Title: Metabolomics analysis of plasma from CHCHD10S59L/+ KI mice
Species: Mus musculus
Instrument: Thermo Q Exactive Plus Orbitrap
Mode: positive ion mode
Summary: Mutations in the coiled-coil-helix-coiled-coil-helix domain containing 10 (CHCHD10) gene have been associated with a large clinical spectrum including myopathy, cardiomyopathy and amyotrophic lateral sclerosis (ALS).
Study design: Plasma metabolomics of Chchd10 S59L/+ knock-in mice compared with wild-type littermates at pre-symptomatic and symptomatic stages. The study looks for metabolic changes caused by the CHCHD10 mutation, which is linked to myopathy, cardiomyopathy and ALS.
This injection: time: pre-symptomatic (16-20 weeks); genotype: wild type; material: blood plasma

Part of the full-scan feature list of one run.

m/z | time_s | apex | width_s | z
124.087 | 7 | 5.3e5 | 3 | -
124.087 | 9 | 5.4e5 | 5 | -
100.076 | 15 | 4.2e5 | 7 | -
124.087 | 15 | 5.6e5 | 5 | -
100.076 | 20 | 4.4e5 | 36 | -
124.087 | 21 | 5.6e5 | 17 | -
112.076 | 22 | 6.0e5 | 20 | -
112.076 | 24 | 6.1e5 | 2 | -
508.829 | 25 | 2.8e5 | 63 | -
112.076 | 26 | 6.3e5 | 5 | -
103.956 | 26 | 3.4e5 | 40 | -
139.988 | 29 | 7.5e5 | 36 | -
73.029 | 32 | 2.4e5 | 7 | -
112.076 | 34 | 6.1e5 | 6 | -
112.076 | 36 | 5.6e5 | 4 | -
124.087 | 38 | 5.0e5 | 4 | -
111.092 | 40 | 2.6e5 | 22 | -
136.112 | 43 | 8.5e5 | 56 | -
112.076 | 45 | 6.3e5 | 7 | -
124.087 | 45 | 5.2e5 | 10 | -
102.092 | 47 | 3.9e5 | 27 | -
112.076 | 49 | 5.9e5 | 5 | -
124.087 | 49 | 5.0e5 | 1 | -
112.076 | 52 | 6.0e5 | 9 | -
123.100 | 53 | 4.1e5 | 17 | -
124.087 | 55 | 5.2e5 | 6 | -
120.102 | 56 | 3.8e5 | 10 | -
124.087 | 57 | 5.1e5 | 11 | -
112.076 | 60 | 5.3e5 | 1 | -
255.066 | 61 | 1.5e6 | 3 | 1
368.985 | 61 | 3.1e5 | 4 | 1
285.077 | 62 | 4.4e5 | 3 | 1
271.061 | 62 | 3.4e5 | 3 | 1
243.102 | 63 | 2.9e5 | 3 | 1
133.053 | 63 | 4.6e5 | 2 | -
335.023 | 64 | 4.9e5 | 3 | 1
224.012 | 65 | 3.6e5 | 8 | -
724.625 | 66 | 5.5e5 | 4 | -
792.673 | 66 | 5.0e5 | 4 | -
869.727 | 66 | 4.3e5 | 3 | -
720.595 | 66 | 3.8e5 | 3 | -
766.658 | 66 | 8.6e5 | 3 | -
778.657 | 66 | 3.6e5 | 2 | -
364.343 | 66 | 3.5e5 | 3 | -
780.637 | 66 | 6.4e5 | 3 | -
764.643 | 66 | 6.2e5 | 4 | -
782.654 | 66 | 5.9e5 | 2 | 1
778.622 | 66 | 5.0e5 | 2 | -
711.578 | 66 | 5.0e5 | 3 | -
790.658 | 66 | 4.9e5 | 3 | 1
808.668 | 66 | 4.5e5 | 3 | -
804.638 | 66 | 4.1e5 | 3 | -
764.608 | 66 | 3.8e5 | 3 | -
249.222 | 66 | 3.6e5 | 3 | -
601.521 | 66 | 3.3e5 | 3 | -
821.635 | 66 | 3.3e5 | 3 | -
820.669 | 66 | 3.0e5 | 3 | -
328.249 | 66 | 2.7e5 | 2 | -
647.578 | 66 | 2.7e5 | 2 | -
776.643 | 66 | 2.6e5 | 2 | -
700.617 | 66 | 1.2e6 | 4 | 1
713.595 | 66 | 1.2e6 | 4 | -
189.164 | 66 | 1.1e6 | 5 | -
241.196 | 66 | 7.5e5 | 6 | -
794.617 | 66 | 7.1e5 | 3 | 1
259.206 | 66 | 7.0e5 | 3 | -
195.102 | 66 | 4.3e5 | 5 | -
352.249 | 66 | 3.9e5 | 3 | -
231.211 | 66 | 3.6e5 | 3 | -
327.217 | 66 | 3.3e5 | 4 | -
261.258 | 66 | 3.3e5 | 4 | -
167.107 | 66 | 3.3e5 | 3 | -
746.597 | 66 | 3.2e5 | 2 | -
818.616 | 66 | 3.1e5 | 2 | -
603.537 | 66 | 3.0e5 | 2 | -
347.316 | 66 | 3.0e5 | 2 | -
180.147 | 66 | 3.0e5 | 2 | -
793.677 | 66 | 2.9e5 | 2 | -
748.611 | 66 | 2.8e5 | 2 | -
283.207 | 66 | 2.7e5 | 2 | -
740.549 | 67 | 1.2e6 | 3 | 1
687.574 | 67 | 1.1e6 | 3 | 1
577.521 | 67 | 7.5e5 | 4 | 1
575.505 | 67 | 5.9e5 | 3 | 1
162.136 | 67 | 5.5e5 | 4 | -
806.653 | 67 | 4.9e5 | 3 | -
767.662 | 67 | 4.7e5 | 4 | -
734.574 | 67 | 4.3e5 | 3 | -
760.588 | 67 | 4.0e5 | 4 | 1
796.631 | 67 | 3.9e5 | 3 | -
822.647 | 67 | 3.9e5 | 4 | -
238.100 | 67 | 3.7e5 | 2 | -
321.243 | 67 | 3.4e5 | 3 | -
645.563 | 67 | 3.2e5 | 3 | -
725.629 | 67 | 2.8e5 | 3 | -
310.210 | 67 | 2.8e5 | 3 | -
136.121 | 67 | 2.7e5 | 2 | -
750.627 | 67 | 2.6e5 | 3 | -
271.243 | 67 | 2.5e5 | 4 | -
726.641 | 67 | 2.5e5 | 2 | -
300.204 | 67 | 2.5e5 | 2 | -
796.669 | 67 | 2.5e5 | 2 | -
145.101 | 67 | 1.6e6 | 7 | -
261.186 | 67 | 1.3e6 | 4 | 1
710.575 | 67 | 1.2e6 | 3 | -
319.285 | 67 | 7.8e5 | 3 | -
820.633 | 67 | 6.6e5 | 3 | -
217.159 | 67 | 5.0e5 | 6 | -
269.212 | 67 | 4.3e5 | 3 | -
780.603 | 67 | 4.1e5 | 3 | -
615.501 | 67 | 3.8e5 | 4 | -
416.269 | 67 | 3.5e5 | 4 | -
707.528 | 67 | 3.4e5 | 2 | -
589.484 | 67 | 3.3e5 | 3 | -
765.647 | 67 | 3.2e5 | 3 | -
790.622 | 67 | 3.2e5 | 2 | -
299.274 | 67 | 3.1e5 | 2 | -
395.368 | 67 | 2.8e5 | 3 | -
810.612 | 67 | 2.8e5 | 2 | -
398.388 | 67 | 2.7e5 | 4 | -
869.377 | 67 | 2.0e6 | 3 | -
784.575 | 67 | 1.4e6 | 4 | -
385.338 | 67 | 1.3e6 | 6 | -
701.553 | 67 | 1.2e6 | 3 | 1
257.227 | 67 | 1.1e6 | 5 | -
203.180 | 67 | 1.0e6 | 5 | -
750.569 | 67 | 9.6e5 | 3 | 1
722.609 | 67 | 8.4e5 | 3 | 1
336.312 | 67 | 7.9e5 | 3 | -
287.274 | 67 | 7.2e5 | 3 | -
728.585 | 67 | 6.8e5 | 4 | 1
229.196 | 67 | 6.8e5 | 5 | -
709.543 | 67 | 6.4e5 | 2 | -
177.091 | 67 | 6.3e5 | 5 | -
682.616 | 67 | 6.0e5 | 3 | -
680.482 | 67 | 5.8e5 | 3 | -
640.518 | 67 | 5.8e5 | 5 | -
743.564 | 67 | 4.8e5 | 2 | -
273.258 | 67 | 4.8e5 | 4 | -
659.542 | 67 | 4.7e5 | 3 | -
647.542 | 67 | 4.6e5 | 3 | -
633.511 | 67 | 4.6e5 | 4 | -
343.228 | 67 | 4.2e5 | 3 | -
148.120 | 67 | 4.2e5 | 5 | -
806.616 | 67 | 3.9e5 | 2 | -
636.558 | 67 | 3.9e5 | 2 | -
685.558 | 67 | 3.9e5 | 3 | -
231.139 | 67 | 3.7e5 | 3 | -
285.258 | 67 | 3.6e5 | 4 | -
176.152 | 67 | 3.5e5 | 4 | -
808.632 | 67 | 3.3e5 | 2 | -
680.512 | 67 | 3.0e5 | 3 | -
804.601 | 67 | 2.9e5 | 2 | -
836.628 | 67 | 2.7e5 | 2 | -
123.045 | 67 | 2.7e5 | 7 | -
142.078 | 67 | 2.6e5 | 2 | -
193.195 | 67 | 2.5e5 | 3 | -
714.606 | 68 | 1.9e6 | 3 | 1
615.370 | 68 | 1.8e6 | 3 | 1
632.396 | 68 | 1.5e6 | 3 | 1
215.180 | 68 | 8.6e5 | 5 | -
749.537 | 68 | 6.0e5 | 4 | -
605.479 | 68 | 4.8e5 | 5 | -
631.496 | 68 | 4.4e5 | 4 | -
617.516 | 68 | 4.0e5 | 3 | -
744.579 | 68 | 3.9e5 | 3 | -
313.290 | 68 | 3.9e5 | 4 | -
801.556 | 68 | 3.8e5 | 2 | -
711.557 | 68 | 3.4e5 | 3 | -
684.544 | 68 | 2.7e5 | 3 | -
243.211 | 68 | 1.7e6 | 6 | 1
648.391 | 68 | 1.0e6 | 3 | 1
219.211 | 68 | 8.1e5 | 5 | -
259.243 | 68 | 7.7e5 | 4 | -
187.149 | 68 | 5.4e5 | 5 | -
263.201 | 68 | 4.9e5 | 7 | -
297.186 | 68 | 4.8e5 | 4 | -
203.144 | 68 | 3.7e5 | 4 | -
249.149 | 68 | 3.6e5 | 5 | -
664.517 | 68 | 3.5e5 | 2 | -
191.143 | 68 | 3.5e5 | 3 | -
243.175 | 68 | 3.2e5 | 3 | -
332.195 | 68 | 3.1e5 | 4 | -
157.123 | 68 | 3.0e5 | 3 | -
359.223 | 68 | 2.7e5 | 3 | -
313.238 | 68 | 2.7e5 | 3 | -
628.197 | 68 | 2.5e5 | 2 | -
128.062 | 68 | 9.9e5 | 5 | -
666.533 | 68 | 9.3e5 | 3 | 1
381.353 | 68 | 7.9e5 | 6 | -
668.548 | 68 | 6.2e5 | 3 | -
173.096 | 68 | 4.6e5 | 4 | -
607.496 | 68 | 4.6e5 | 3 | -
675.538 | 68 | 4.4e5 | 4 | -
730.599 | 68 | 4.1e5 | 2 | -
554.459 | 68 | 4.1e5 | 3 | -
682.580 | 68 | 3.9e5 | 3 | -
631.365 | 68 | 3.8e5 | 3 | -
570.490 | 68 | 3.6e5 | 2 | -
574.485 | 68 | 3.6e5 | 2 | -
